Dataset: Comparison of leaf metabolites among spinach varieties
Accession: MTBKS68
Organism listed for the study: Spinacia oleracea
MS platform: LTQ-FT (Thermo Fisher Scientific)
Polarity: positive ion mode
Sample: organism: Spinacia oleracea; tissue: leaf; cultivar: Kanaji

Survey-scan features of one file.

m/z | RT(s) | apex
812.419 | 2352 | 1.1e4
810.433 | 2352 | 1.0e4
266.232 | 2353 | 3.1e4
500.298 | 2353 | 1.1e4
609.264 | 2355 | 1.6e4
1120.727 | 2355 | 1.4e4
553.260 | 2355 | 9.9e3
786.528 | 2355 | 5.8e3
540.620 | 2359 | 7.3e3
592.501 | 2359 | 6.9e3
1103.318 | 2361 | 2.9e4
1102.567 | 2363 | 4.1e4
338.341 | 2363 | 2.3e4
1470.422 | 2363 | 1.4e4
1470.749 | 2363 | 1.0e4
1242.535 | 2363 | 7.6e3
1102.316 | 2365 | 2.0e4
1470.087 | 2365 | 1.5e4
785.620 | 2365 | 7.7e3
392.293 | 2367 | 1.2e4
778.538 | 2369 | 6.0e3
377.041 | 2370 | 4.3e4
843.453 | 2370 | 1.1e4
540.599 | 2370 | 7.2e3
760.575 | 2370 | 6.9e3
541.281 | 2372 | 2.7e4
447.250 | 2372 | 1.8e4
253.086 | 2372 | 1.7e4
249.206 | 2372 | 1.4e4
381.035 | 2372 | 1.3e4
143.118 | 2372 | 7.2e3
1132.736 | 2374 | 1.5e4
638.438 | 2374 | 1.0e4
266.232 | 2376 | 2.7e4
752.521 | 2376 | 6.5e3
188.018 | 2378 | 5.4e3
236.184 | 2380 | 3.5e4
392.286 | 2380 | 5.3e3
655.389 | 2381 | 3.0e4
672.416 | 2381 | 2.7e4
299.705 | 2381 | 1.2e4
391.284 | 2383 | 5.3e3
188.019 | 2384 | 7.9e3
377.041 | 2389 | 4.5e4
253.086 | 2389 | 1.9e4
142.097 | 2389 | 1.8e4
376.042 | 2389 | 1.7e4
758.537 | 2389 | 4.5e3
643.587 | 2393 | 8.9e3
916.607 | 2393 | 8.0e3
189.017 | 2393 | 6.0e3
793.400 | 2394 | 1.1e4
439.357 | 2394 | 9.5e3
540.620 | 2394 | 9.1e3
142.097 | 2396 | 1.8e4
381.035 | 2396 | 1.3e4
392.301 | 2396 | 6.8e3
754.554 | 2396 | 6.5e3
592.501 | 2398 | 6.8e3
786.556 | 2398 | 5.8e3
934.637 | 2398 | 5.4e3
236.184 | 2400 | 3.4e4
338.334 | 2400 | 4.6e3
266.232 | 2402 | 2.8e4
609.264 | 2402 | 1.4e4
621.252 | 2402 | 4.3e3
392.298 | 2403 | 6.3e3
378.031 | 2405 | 2.0e4
376.045 | 2407 | 6.1e3
857.528 | 2409 | 9.9e3
280.248 | 2409 | 7.5e3
540.601 | 2409 | 5.4e3
810.934 | 2412 | 9.5e3
143.118 | 2412 | 7.6e3
446.253 | 2414 | 4.5e4
394.321 | 2414 | 9.8e3
1123.676 | 2415 | 3.8e4
649.384 | 2415 | 3.6e4
934.544 | 2415 | 3.3e4
516.295 | 2415 | 2.1e4
867.371 | 2415 | 2.1e4
502.279 | 2415 | 1.9e4
794.235 | 2415 | 1.5e4
1017.516 | 2415 | 1.3e4
394.335 | 2415 | 9.5e3
790.208 | 2415 | 7.6e3
453.167 | 2417 | 1.2e4
520.327 | 2417 | 1.1e4
460.269 | 2420 | 1.3e4
236.184 | 2422 | 3.9e4
915.603 | 2422 | 1.6e4
304.645 | 2422 | 5.8e3
1124.680 | 2424 | 2.5e4
811.918 | 2424 | 2.3e4
812.417 | 2424 | 7.8e3
142.097 | 2425 | 1.9e4
392.300 | 2425 | 4.0e3
188.019 | 2427 | 6.1e3
515.321 | 2429 | 4.6e4
497.310 | 2429 | 3.0e4
339.345 | 2431 | 2.1e4
1140.654 | 2431 | 1.6e4
392.301 | 2431 | 7.1e3
338.345 | 2431 | 5.8e3
392.293 | 2433 | 1.2e4
411.769 | 2436 | 8.5e3
280.248 | 2436 | 8.5e3
541.615 | 2436 | 8.0e3
609.264 | 2438 | 1.4e4
553.261 | 2438 | 1.1e4
784.475 | 2438 | 1.0e4
932.630 | 2440 | 3.3e4
266.232 | 2440 | 2.5e4
470.357 | 2440 | 1.6e4
1132.736 | 2440 | 1.6e4
592.501 | 2440 | 9.5e3
1141.659 | 2440 | 7.4e3
391.284 | 2440 | 7.2e3
188.020 | 2440 | 7.1e3
540.600 | 2440 | 6.3e3
339.345 | 2442 | 2.6e4
392.294 | 2442 | 1.4e4
752.521 | 2442 | 1.1e4
378.030 | 2445 | 1.3e4
236.184 | 2447 | 4.2e4
1073.837 | 2449 | 1.2e4
760.575 | 2451 | 6.4e3
520.339 | 2452 | 4.4e4
786.577 | 2452 | 1.2e4
778.502 | 2452 | 4.9e3
753.550 | 2456 | 1.7e4
1133.740 | 2456 | 1.3e4
609.264 | 2458 | 1.9e4
381.035 | 2458 | 1.5e4
520.347 | 2458 | 1.2e4
520.325 | 2458 | 1.1e4
304.641 | 2458 | 9.5e3
392.297 | 2458 | 8.8e3
394.318 | 2458 | 7.7e3
339.345 | 2459 | 3.5e4
198.185 | 2459 | 5.9e3
1141.659 | 2461 | 6.2e3
541.281 | 2463 | 2.7e4
610.211 | 2463 | 9.1e3
1067.567 | 2463 | 8.8e3
236.186 | 2463 | 4.8e3
394.311 | 2464 | 1.3e4
1123.592 | 2464 | 1.1e4
1139.650 | 2466 | 2.6e4
353.268 | 2466 | 2.3e4
142.097 | 2466 | 2.0e4
532.334 | 2466 | 8.7e3
843.453 | 2466 | 6.7e3
1159.658 | 2470 | 1.3e4
189.018 | 2470 | 6.0e3
377.041 | 2472 | 4.2e4
338.338 | 2472 | 1.6e4
1160.994 | 2472 | 1.3e4
810.933 | 2472 | 7.3e3
339.345 | 2474 | 3.7e4
249.206 | 2474 | 1.3e4
169.171 | 2474 | 5.9e3
610.265 | 2474 | 5.5e3
235.182 | 2476 | 1.6e4
382.029 | 2476 | 1.2e4
392.298 | 2476 | 8.3e3
1073.838 | 2476 | 6.8e3
405.209 | 2477 | 4.6e3
224.185 | 2479 | 6.5e3
811.435 | 2479 | 4.5e3
755.541 | 2480 | 9.2e3
194.473 | 2482 | 1.4e4
781.540 | 2482 | 1.2e4
394.316 | 2482 | 1.0e4
392.287 | 2482 | 8.6e3
266.232 | 2483 | 2.5e4
292.212 | 2483 | 9.3e3
411.769 | 2483 | 8.7e3
599.409 | 2485 | 4.5e4
339.345 | 2485 | 4.5e4
236.184 | 2485 | 3.7e4
291.710 | 2485 | 2.8e4
291.704 | 2485 | 2.3e4
291.702 | 2485 | 1.7e4
857.527 | 2485 | 1.2e4
253.086 | 2485 | 1.2e4
584.383 | 2485 | 9.7e3
392.299 | 2485 | 5.8e3
784.270 | 2485 | 3.8e3
291.712 | 2486 | 2.1e4
1103.702 | 2488 | 9.2e3
839.497 | 2489 | 3.7e4
376.032 | 2489 | 2.7e4
142.097 | 2489 | 2.2e4
810.433 | 2489 | 1.1e4
760.576 | 2489 | 7.4e3
758.539 | 2489 | 5.0e3
392.795 | 2489 | 4.4e3
591.498 | 2491 | 1.8e4
143.118 | 2491 | 7.4e3
377.041 | 2492 | 4.6e4
541.281 | 2492 | 2.3e4
856.524 | 2492 | 2.3e4
785.620 | 2492 | 7.9e3
188.019 | 2494 | 8.6e3
780.492 | 2494 | 8.5e3
391.284 | 2494 | 5.7e3
611.287 | 2495 | 2.7e4
280.248 | 2495 | 9.4e3
339.345 | 2497 | 4.6e4
933.634 | 2497 | 2.2e4
142.097 | 2497 | 1.5e4
592.501 | 2497 | 9.1e3
610.211 | 2497 | 7.2e3
540.934 | 2499 | 5.8e3
266.232 | 2500 | 2.7e4
818.914 | 2500 | 7.7e3
786.609 | 2500 | 5.2e3
338.334 | 2502 | 1.0e4
754.538 | 2503 | 2.0e4
376.042 | 2505 | 2.3e4
916.607 | 2508 | 9.5e3
781.542 | 2510 | 3.2e4
551.351 | 2510 | 7.4e3
339.345 | 2511 | 3.8e4
755.541 | 2511 | 1.3e4
188.019 | 2511 | 8.8e3
553.261 | 2511 | 7.7e3
839.456 | 2511 | 6.0e3
169.171 | 2511 | 4.9e3
254.175 | 2513 | 1.7e4
235.165 | 2514 | 4.7e3
266.232 | 2516 | 2.8e4
1125.685 | 2516 | 7.5e3
840.501 | 2518 | 1.9e4
1133.741 | 2518 | 1.4e4
1141.658 | 2518 | 7.5e3
198.185 | 2518 | 6.5e3
380.042 | 2518 | 3.8e3
377.041 | 2519 | 4.7e4
142.097 | 2519 | 1.6e4
381.035 | 2519 | 1.5e4
782.545 | 2519 | 9.1e3
723.517 | 2522 | 6.9e3
390.278 | 2524 | 3.0e4
338.335 | 2524 | 8.7e3
612.207 | 2527 | 1.3e4
411.769 | 2527 | 7.7e3
143.118 | 2527 | 5.7e3
1118.659 | 2527 | 5.5e3
389.270 | 2529 | 1.3e4
785.525 | 2529 | 5.3e3
408.746 | 2530 | 6.6e3
390.780 | 2532 | 1.1e4
394.323 | 2533 | 1.2e4
235.182 | 2535 | 1.6e4
843.453 | 2535 | 1.2e4
1392.860 | 2535 | 6.5e3
378.045 | 2535 | 5.4e3
376.042 | 2536 | 2.4e4
811.919 | 2536 | 2.1e4
389.772 | 2536 | 1.0e4
741.526 | 2536 | 6.6e3
266.232 | 2538 | 3.2e4
188.020 | 2538 | 1.0e4
376.030 | 2539 | 1.9e4
409.754 | 2541 | 1.1e4
539.626 | 2541 | 1.0e4
470.357 | 2541 | 9.3e3
392.287 | 2542 | 7.7e3
811.381 | 2544 | 9.4e3
392.302 | 2544 | 5.0e3
780.613 | 2544 | 4.6e3
382.029 | 2548 | 1.2e4
540.934 | 2548 | 5.4e3
390.278 | 2550 | 3.5e4
1140.655 | 2550 | 1.9e4
236.178 | 2550 | 6.6e3
142.097 | 2551 | 1.6e4
389.270 | 2553 | 2.3e4
249.206 | 2554 | 1.3e4
941.620 | 2554 | 8.2e3
376.031 | 2556 | 2.1e4
958.646 | 2556 | 1.1e4
782.591 | 2556 | 8.7e3
260.186 | 2556 | 5.3e3
339.345 | 2557 | 2.4e4
775.522 | 2559 | 1.3e4
617.514 | 2560 | 1.4e4
1279.210 | 2560 | 1.1e4
390.278 | 2562 | 4.4e4
607.265 | 2562 | 1.6e4
392.294 | 2562 | 1.3e4
389.278 | 2562 | 1.1e4
389.765 | 2562 | 9.1e3
390.262 | 2562 | 8.9e3
540.598 | 2562 | 4.7e3
477.310 | 2563 | 1.7e4
188.019 | 2563 | 1.0e4
775.553 | 2563 | 9.2e3
380.026 | 2563 | 5.4e3
726.360 | 2565 | 1.5e4
540.623 | 2565 | 7.4e3
976.546 | 2565 | 7.1e3
480.283 | 2568 | 1.2e4
1392.860 | 2568 | 9.7e3
612.208 | 2568 | 7.8e3
142.097 | 2569 | 1.8e4
1133.741 | 2569 | 1.3e4
389.252 | 2569 | 5.0e3
236.184 | 2571 | 4.3e4
778.477 | 2571 | 3.6e4
780.479 | 2571 | 1.8e4
940.599 | 2571 | 1.1e4
376.042 | 2572 | 2.6e4
878.548 | 2572 | 1.3e4
955.664 | 2572 | 6.8e3
390.257 | 2574 | 1.2e4
260.184 | 2574 | 9.8e3
390.286 | 2577 | 2.0e4
376.031 | 2578 | 2.3e4
622.275 | 2578 | 1.4e4
776.503 | 2578 | 1.0e4
742.539 | 2580 | 1.3e4
335.258 | 2580 | 1.1e4
938.618 | 2580 | 1.0e4
389.772 | 2581 | 1.9e4
390.780 | 2583 | 3.4e4
1388.828 | 2583 | 3.1e4
954.594 | 2583 | 3.0e4
782.498 | 2583 | 1.0e4
779.590 | 2583 | 8.9e3
776.556 | 2583 | 8.1e3
376.023 | 2583 | 5.4e3
376.031 | 2584 | 2.4e4
389.264 | 2584 | 2.0e4
780.629 | 2584 | 1.1e4
188.020 | 2584 | 1.0e4
810.434 | 2584 | 8.5e3
785.523 | 2584 | 6.9e3
878.046 | 2585 | 1.4e4
1118.660 | 2585 | 8.9e3
954.640 | 2587 | 2.9e4
389.773 | 2587 | 1.9e4
1133.745 | 2587 | 1.7e4
390.776 | 2587 | 9.9e3
781.619 | 2587 | 6.4e3
392.294 | 2588 | 1.6e4
757.526 | 2588 | 1.2e4
489.275 | 2588 | 1.0e4
390.260 | 2588 | 9.7e3
714.480 | 2588 | 9.3e3
956.564 | 2590 | 2.5e4
937.497 | 2590 | 9.6e3
787.596 | 2591 | 2.1e4
378.028 | 2591 | 1.8e4
778.588 | 2591 | 1.7e4
260.187 | 2591 | 1.2e4
142.097 | 2593 | 2.0e4
785.622 | 2593 | 1.3e4
955.668 | 2593 | 9.1e3
260.177 | 2593 | 8.3e3
613.443 | 2593 | 7.4e3
378.046 | 2593 | 6.7e3
758.529 | 2593 | 6.7e3
613.466 | 2594 | 3.4e4
957.066 | 2594 | 2.9e4
376.031 | 2594 | 2.4e4
389.271 | 2596 | 4.4e4
782.580 | 2596 | 2.1e4
1386.813 | 2596 | 1.8e4
188.019 | 2596 | 1.4e4
937.635 | 2596 | 9.9e3
786.610 | 2596 | 8.9e3
784.496 | 2596 | 6.7e3
968.633 | 2597 | 2.0e4
260.188 | 2597 | 1.2e4
259.517 | 2597 | 7.5e3
778.570 | 2599 | 4.3e4
615.490 | 2599 | 3.7e4
477.311 | 2599 | 1.3e4
392.283 | 2599 | 1.2e4
390.788 | 2599 | 1.1e4
390.260 | 2599 | 1.0e4
394.328 | 2600 | 1.5e4
614.507 | 2600 | 9.2e3
655.513 | 2602 | 2.0e4
480.283 | 2602 | 1.1e4
775.569 | 2602 | 7.7e3
142.097 | 2603 | 2.3e4
957.567 | 2603 | 2.0e4
235.179 | 2603 | 1.9e4
940.600 | 2603 | 1.6e4
959.573 | 2603 | 1.4e4
1092.842 | 2603 | 1.3e4
390.272 | 2605 | 4.2e4
376.043 | 2605 | 3.6e4
780.612 | 2605 | 2.7e4
392.294 | 2605 | 2.1e4
389.278 | 2605 | 1.6e4
